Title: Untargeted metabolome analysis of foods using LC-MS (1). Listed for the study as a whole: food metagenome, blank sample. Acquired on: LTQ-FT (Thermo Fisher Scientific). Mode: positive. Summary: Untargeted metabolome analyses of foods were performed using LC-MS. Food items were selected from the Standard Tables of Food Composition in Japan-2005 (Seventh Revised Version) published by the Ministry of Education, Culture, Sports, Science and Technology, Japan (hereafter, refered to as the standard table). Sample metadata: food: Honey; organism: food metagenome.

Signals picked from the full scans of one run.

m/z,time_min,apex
1220.335,104.77,6.2e3
671.554,104.77,5.5e3
1088.320,104.77,5.1e3
526.313,104.77,4.2e3
794.333,104.81,1.9e4
510.439,104.81,6.2e3
466.411,104.81,5.2e3
671.957,104.81,4.1e3
1163.346,104.85,1.6e4
385.378,104.85,6.4e3
406.243,104.85,5.7e3
628.195,104.90,7.5e4
1147.333,104.90,1.1e4
821.511,104.90,7.2e3
524.302,104.90,4.4e3
365.106,105.09,1.7e4
820.065,105.16,4.3e4
563.831,105.16,4.1e4
1124.116,105.16,3.9e4
967.415,105.16,3.6e4
615.794,105.16,2.7e4
908.997,105.22,6.9e4
562.952,105.22,6.9e4
747.086,105.22,6.0e4
517.715,105.22,5.3e4
561.193,105.22,4.4e4
750.198,105.22,4.3e4
317.019,105.22,3.1e4
297.562,105.22,2.4e4
612.646,105.27,5.3e4
322.017,105.27,4.5e4
316.016,105.27,4.1e4
744.941,105.27,3.8e4
519.210,105.27,2.6e4
610.564,105.27,2.5e4
432.504,105.27,2.2e4
321.998,105.34,7.1e4
468.972,105.34,5.3e4
275.993,105.34,3.7e4
351.476,105.34,3.6e4
559.002,105.34,2.6e4
378.024,105.34,2.4e4
289.092,105.34,1.1e4
233.982,105.40,5.7e4
566.882,105.40,3.3e4
324.206,105.40,1.8e4
378.942,105.40,1.3e4
243.966,105.58,8.3e3
453.784,105.92,6.5e3
280.868,106.01,4.3e3
471.794,106.34,5.1e3
